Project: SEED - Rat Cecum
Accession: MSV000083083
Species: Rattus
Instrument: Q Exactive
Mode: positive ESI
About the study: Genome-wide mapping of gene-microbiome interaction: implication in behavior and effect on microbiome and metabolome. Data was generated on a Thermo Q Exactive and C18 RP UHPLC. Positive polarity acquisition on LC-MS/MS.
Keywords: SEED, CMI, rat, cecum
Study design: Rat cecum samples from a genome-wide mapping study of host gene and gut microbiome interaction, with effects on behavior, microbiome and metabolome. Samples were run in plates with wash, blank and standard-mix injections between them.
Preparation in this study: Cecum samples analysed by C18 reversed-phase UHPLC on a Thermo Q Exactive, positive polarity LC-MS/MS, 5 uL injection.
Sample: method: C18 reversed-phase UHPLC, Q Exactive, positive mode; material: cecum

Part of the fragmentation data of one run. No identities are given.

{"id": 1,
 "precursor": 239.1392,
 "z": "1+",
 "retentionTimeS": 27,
 "moz": [55.055, 58.066, 70.065, 72.081, 82.066, 84.081, 101.060, 101.107, 102.092, 122.060, 123.091, 136.076, 138.055, 140.071, 150.056, 176.071, 204.103, 216.977, 220.098, 222.112, 223.145, 239.137],
 "relInt": [22, 45, 9, 24, 6, 25, 33, 7, 18, 17, 32, 7, 12, 16, 12, 14, 6, 9, 7, 35, 15, 100]}

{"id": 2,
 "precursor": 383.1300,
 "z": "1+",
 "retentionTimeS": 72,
 "moz": [221.014, 223.029, 241.039],
 "relInt": [12, 100, 12]}

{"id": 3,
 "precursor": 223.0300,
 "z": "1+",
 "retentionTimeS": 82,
 "moz": [159.092, 165.171, 221.013, 223.029],
 "relInt": [11, 5, 68, 100]}

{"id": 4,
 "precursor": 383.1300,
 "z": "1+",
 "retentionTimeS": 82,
 "moz": [221.014, 223.029, 239.025, 241.039],
 "relInt": [12, 100, 5, 17]}

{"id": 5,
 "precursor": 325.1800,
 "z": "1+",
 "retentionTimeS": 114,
 "moz": [52.046, 101.060, 135.138, 146.006, 207.113, 237.136, 280.166, 289.030, 325.175],
 "relInt": [5, 13, 6, 6, 45, 6, 8, 7, 100]}

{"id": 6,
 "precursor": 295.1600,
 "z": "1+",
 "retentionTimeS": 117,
 "moz": [55.055, 136.076, 141.085, 195.113],
 "relInt": [13, 49, 13, 100]}

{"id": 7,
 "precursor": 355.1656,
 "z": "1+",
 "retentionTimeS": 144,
 "moz": [52.950, 61.926, 84.081, 198.235, 229.757, 255.113, 278.149, 355.166],
 "relInt": [5, 4, 6, 6, 7, 13, 6, 100]}

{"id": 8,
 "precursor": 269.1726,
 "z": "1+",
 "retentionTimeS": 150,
 "moz": [57.055, 144.081, 200.243, 212.918, 251.123, 269.173],
 "relInt": [5, 13, 6, 7, 7, 100]}

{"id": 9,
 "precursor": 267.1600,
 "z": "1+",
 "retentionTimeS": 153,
 "moz": [61.039, 140.964, 204.137, 249.145, 264.805],
 "relInt": [52, 55, 68, 100, 55]}

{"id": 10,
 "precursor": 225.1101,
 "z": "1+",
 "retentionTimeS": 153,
 "moz": [73.076, 90.910, 126.055, 193.860, 225.110],
 "relInt": [3, 3, 17, 3, 100]}

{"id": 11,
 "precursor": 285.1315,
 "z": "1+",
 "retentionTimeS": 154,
 "moz": [63.908, 70.065, 145.839, 267.220, 285.130],
 "relInt": [5, 11, 6, 7, 100]}

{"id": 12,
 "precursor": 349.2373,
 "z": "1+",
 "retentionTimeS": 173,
 "moz": [81.070, 131.086, 133.101, 157.101, 159.117, 171.849, 215.211, 223.090, 267.212, 290.843, 295.205, 313.215, 349.240],
 "relInt": [8, 10, 6, 7, 9, 6, 7, 6, 7, 6, 12, 10, 100]}

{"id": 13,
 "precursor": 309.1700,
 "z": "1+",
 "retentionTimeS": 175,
 "moz": [86.096, 309.167],
 "relInt": [7, 100]}

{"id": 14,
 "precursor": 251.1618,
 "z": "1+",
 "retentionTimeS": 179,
 "moz": [160.859, 170.012, 213.236, 251.161],
 "relInt": [3, 3, 4, 100]}

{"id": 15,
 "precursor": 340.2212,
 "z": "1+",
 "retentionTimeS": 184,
 "moz": [89.094, 91.914, 253.189, 270.066, 340.220],
 "relInt": [4, 5, 11, 5, 100]}

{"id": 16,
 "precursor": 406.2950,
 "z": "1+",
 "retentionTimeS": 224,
 "moz": [157.102, 353.246, 388.286, 406.299],
 "relInt": [6, 7, 26, 100]}

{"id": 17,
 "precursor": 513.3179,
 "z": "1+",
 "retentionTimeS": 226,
 "moz": [57.955, 126.023, 154.819, 264.088, 301.140, 317.270, 513.323],
 "relInt": [7, 10, 7, 10, 11, 8, 100]}

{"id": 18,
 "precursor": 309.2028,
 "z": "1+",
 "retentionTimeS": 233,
 "moz": [56.935, 107.085, 144.905, 235.867, 263.081, 264.083, 281.093, 309.203],
 "relInt": [2, 4, 2, 3, 27, 3, 5, 100]}

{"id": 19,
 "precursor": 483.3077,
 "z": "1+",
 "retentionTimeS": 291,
 "moz": [75.026, 76.030, 92.053, 162.113, 483.309],
 "relInt": [100, 4, 29, 5, 13]}

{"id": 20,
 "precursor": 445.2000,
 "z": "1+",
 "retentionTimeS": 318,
 "moz": [133.102, 285.184, 427.194, 445.204],
 "relInt": [8, 9, 29, 100]}

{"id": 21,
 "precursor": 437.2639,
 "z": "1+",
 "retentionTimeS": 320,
 "moz": [91.935, 95.086, 119.086, 121.101, 159.117, 161.133, 173.133, 187.148, 406.864, 437.262],
 "relInt": [2, 2, 2, 2, 3, 2, 2, 4, 3, 100]}

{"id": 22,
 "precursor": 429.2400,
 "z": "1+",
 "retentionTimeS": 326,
 "moz": [81.070, 88.955, 95.085, 105.070, 121.101, 133.101, 171.835, 429.236],
 "relInt": [5, 5, 7, 5, 6, 4, 4, 100]}

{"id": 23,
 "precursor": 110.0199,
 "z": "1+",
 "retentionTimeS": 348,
 "moz": [67.055, 72.937, 77.999, 81.070, 87.004, 90.948, 96.009],
 "relInt": [13, 7, 9, 4, 100, 5, 10]}

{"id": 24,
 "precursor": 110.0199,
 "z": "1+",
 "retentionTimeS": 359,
 "moz": [67.054, 72.937, 77.999, 87.004, 96.009],
 "relInt": [5, 8, 10, 100, 11]}

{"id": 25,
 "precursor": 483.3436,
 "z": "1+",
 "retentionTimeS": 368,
 "moz": [77.884, 79.886, 79.967, 107.904, 483.343],
 "relInt": [2, 1, 2, 2, 100]}

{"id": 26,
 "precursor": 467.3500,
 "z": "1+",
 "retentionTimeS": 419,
 "moz": [53.425, 62.060, 99.895, 137.536, 190.403, 238.577, 290.458, 467.350],
 "relInt": [5, 24, 5, 5, 6, 6, 6, 100]}

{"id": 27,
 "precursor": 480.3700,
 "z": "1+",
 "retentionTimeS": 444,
 "moz": [64.941, 110.114, 292.226, 432.657, 480.365],
 "relInt": [6, 6, 15, 7, 100]}

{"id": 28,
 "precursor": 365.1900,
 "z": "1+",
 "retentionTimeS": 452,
 "moz": [52.967, 246.867, 279.104, 281.119, 299.130, 301.144, 319.157],
 "relInt": [4, 6, 8, 22, 11, 100, 75]}

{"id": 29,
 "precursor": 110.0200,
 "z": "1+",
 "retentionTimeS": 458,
 "moz": [72.937, 77.999, 87.004, 88.004, 90.948, 96.009],
 "relInt": [8, 10, 100, 4, 5, 11]}

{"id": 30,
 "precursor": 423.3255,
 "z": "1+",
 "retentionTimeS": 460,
 "moz": [95.086, 107.085, 109.101, 119.085, 121.101, 133.101, 135.116, 145.101, 147.117, 149.133, 161.133, 163.147, 173.132, 175.148, 177.164, 187.149, 189.163, 201.163, 203.179, 215.180, 229.195, 423.320],
 "relInt": [36, 14, 23, 52, 11, 23, 26, 9, 12, 7, 11, 7, 10, 28, 12, 64, 100, 44, 9, 8, 7, 63]}

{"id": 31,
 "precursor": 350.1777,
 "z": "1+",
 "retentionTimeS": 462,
 "moz": [66.882, 149.113, 305.120, 307.134, 309.150, 310.156, 326.164, 327.161],
 "relInt": [4, 4, 9, 47, 99, 6, 5, 100]}

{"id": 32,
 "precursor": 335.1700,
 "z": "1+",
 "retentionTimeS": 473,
 "moz": [55.935, 71.930, 72.937, 81.070, 88.968, 90.948, 128.963, 215.052, 229.068, 237.057, 241.052, 255.068, 281.098, 283.114, 305.118, 329.120, 331.135, 333.151, 335.166],
 "relInt": [4, 2, 6, 2, 1, 5, 2, 1, 1, 4, 2, 4, 1, 6, 1, 2, 10, 31, 100]}

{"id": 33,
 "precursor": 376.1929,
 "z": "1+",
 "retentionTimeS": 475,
 "moz": [333.150, 335.166, 336.170],
 "relInt": [23, 100, 16]}

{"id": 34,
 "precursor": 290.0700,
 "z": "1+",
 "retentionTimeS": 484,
 "moz": [96.097, 99.895, 150.993, 163.018, 166.970, 265.042, 267.059, 269.746],
 "relInt": [6, 6, 8, 12, 12, 18, 100, 9]}

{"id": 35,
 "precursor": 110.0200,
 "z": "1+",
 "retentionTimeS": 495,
 "moz": [72.937, 77.999, 87.004, 87.047, 88.004, 96.009, 97.009],
 "relInt": [5, 8, 100, 9, 8, 11, 6]}

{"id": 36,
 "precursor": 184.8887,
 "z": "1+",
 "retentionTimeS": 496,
 "moz": [61.928, 103.956, 113.095, 118.967, 119.970, 120.965, 121.966, 143.919, 143.981, 144.982, 161.930, 184.889],
 "relInt": [5, 7, 5, 10, 11, 100, 71, 34, 13, 7, 27, 13]}

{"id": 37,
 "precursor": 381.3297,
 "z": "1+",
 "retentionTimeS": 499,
 "moz": [81.944, 82.085, 129.048, 145.043, 342.406, 354.215, 381.329],
 "relInt": [3, 3, 15, 25, 4, 4, 100]}

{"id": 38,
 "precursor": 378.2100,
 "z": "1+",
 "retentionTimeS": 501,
 "moz": [72.937, 184.890, 333.149, 335.165, 336.175, 337.181, 338.185, 353.175, 355.193, 356.195],
 "relInt": [5, 4, 8, 39, 4, 100, 17, 6, 81, 6]}

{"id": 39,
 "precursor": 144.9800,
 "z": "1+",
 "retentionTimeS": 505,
 "moz": [62.929, 103.955, 121.966],
 "relInt": [22, 23, 100]}

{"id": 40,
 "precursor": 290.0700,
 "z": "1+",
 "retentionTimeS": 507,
 "moz": [79.932, 97.057, 137.172, 142.059, 205.034, 265.043, 267.058, 290.073],
 "relInt": [6, 6, 7, 7, 7, 11, 100, 14]}

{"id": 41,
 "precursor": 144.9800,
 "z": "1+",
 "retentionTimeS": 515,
 "moz": [62.929, 103.955, 121.966],
 "relInt": [22, 24, 100]}

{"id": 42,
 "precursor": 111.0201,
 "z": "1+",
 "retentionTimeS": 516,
 "moz": [69.045, 70.942, 72.937, 87.004, 87.047, 88.004, 96.009, 97.009],
 "relInt": [7, 12, 6, 100, 10, 21, 9, 18]}

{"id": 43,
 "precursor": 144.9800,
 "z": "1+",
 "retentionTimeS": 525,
 "moz": [62.929, 103.955, 121.966],
 "relInt": [21, 25, 100]}

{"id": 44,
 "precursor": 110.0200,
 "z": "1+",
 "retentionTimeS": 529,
 "moz": [69.045, 72.937, 77.999, 87.004, 87.047, 88.004, 96.009, 97.010],
 "relInt": [4, 7, 8, 100, 8, 7, 11, 7]}

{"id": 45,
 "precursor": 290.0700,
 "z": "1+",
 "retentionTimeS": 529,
 "moz": [60.072, 125.998, 163.019, 173.889, 265.043, 267.058],
 "relInt": [6, 7, 11, 6, 14, 100]}

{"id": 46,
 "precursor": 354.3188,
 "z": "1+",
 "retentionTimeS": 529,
 "moz": [56.895, 57.080, 71.086, 73.047, 82.945, 90.977, 91.057, 93.037, 95.016, 117.073, 285.009, 344.920],
 "relInt": [6, 6, 7, 30, 9, 11, 100, 7, 10, 13, 32, 7]}

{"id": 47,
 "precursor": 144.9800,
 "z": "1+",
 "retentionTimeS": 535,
 "moz": [62.929, 103.956, 121.966],
 "relInt": [23, 26, 100]}

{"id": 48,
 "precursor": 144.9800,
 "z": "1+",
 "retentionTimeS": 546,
 "moz": [62.929, 103.955, 121.966],
 "relInt": [21, 23, 100]}

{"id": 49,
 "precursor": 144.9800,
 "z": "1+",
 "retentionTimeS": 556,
 "moz": [62.929, 103.955, 121.966],
 "relInt": [19, 18, 100]}

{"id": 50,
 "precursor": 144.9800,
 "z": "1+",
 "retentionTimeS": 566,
 "moz": [62.929, 103.955, 121.966],
 "relInt": [19, 15, 100]}

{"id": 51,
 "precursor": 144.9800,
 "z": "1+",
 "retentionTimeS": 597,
 "moz": [62.929, 103.956, 121.966],
 "relInt": [19, 13, 100]}

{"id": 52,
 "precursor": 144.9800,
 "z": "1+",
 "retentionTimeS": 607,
 "moz": [62.929, 103.956, 121.966, 144.982],
 "relInt": [19, 12, 100, 4]}

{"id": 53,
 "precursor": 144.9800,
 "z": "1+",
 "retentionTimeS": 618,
 "moz": [62.929, 103.956, 121.966],
 "relInt": [17, 13, 100]}

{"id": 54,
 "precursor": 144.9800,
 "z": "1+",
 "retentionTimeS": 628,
 "moz": [62.929, 103.955, 121.966],
 "relInt": [20, 15, 100]}

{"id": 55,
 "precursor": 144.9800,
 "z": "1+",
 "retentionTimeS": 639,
 "moz": [62.929, 103.956, 121.966],
 "relInt": [18, 17, 100]}

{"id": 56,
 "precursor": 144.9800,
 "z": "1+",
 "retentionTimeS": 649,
 "moz": [62.929, 103.955, 121.966],
 "relInt": [24, 22, 100]}

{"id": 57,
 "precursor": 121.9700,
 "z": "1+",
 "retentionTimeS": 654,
 "moz": [62.929, 121.966],
 "relInt": [43, 100]}

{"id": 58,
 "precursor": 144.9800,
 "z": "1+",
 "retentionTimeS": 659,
 "moz": [62.929, 103.956, 121.966],
 "relInt": [19, 16, 100]}

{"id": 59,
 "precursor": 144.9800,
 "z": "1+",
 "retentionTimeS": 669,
 "moz": [62.929, 103.955, 121.966],
 "relInt": [21, 20, 100]}

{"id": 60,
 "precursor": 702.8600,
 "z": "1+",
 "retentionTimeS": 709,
 "moz": [90.977, 158.964, 226.951, 362.927],
 "relInt": [53, 58, 100, 15]}

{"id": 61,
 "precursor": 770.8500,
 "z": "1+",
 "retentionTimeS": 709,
 "moz": [90.977, 158.964, 226.952, 362.924],
 "relInt": [48, 49, 100, 16]}

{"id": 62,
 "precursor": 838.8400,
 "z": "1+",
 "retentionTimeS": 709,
 "moz": [90.977, 158.964, 226.951, 362.927, 483.277],
 "relInt": [37, 53, 100, 16, 4]}

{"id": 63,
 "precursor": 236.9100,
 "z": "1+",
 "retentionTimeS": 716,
 "moz": [55.935, 58.044, 84.960, 90.977, 112.125, 126.076, 164.893, 189.880, 197.890, 198.854, 201.922, 212.947, 213.923, 216.865, 226.851, 226.894, 228.908, 230.955],
 "relInt": [8, 5, 51, 100, 6, 6, 6, 13, 10, 39, 8, 12, 26, 10, 9, 13, 12, 13]}

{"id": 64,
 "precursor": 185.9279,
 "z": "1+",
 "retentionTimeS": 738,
 "moz": [55.935, 62.995, 84.960, 128.950, 129.009, 144.073, 185.927],
 "relInt": [13, 13, 17, 17, 14, 18, 100]}
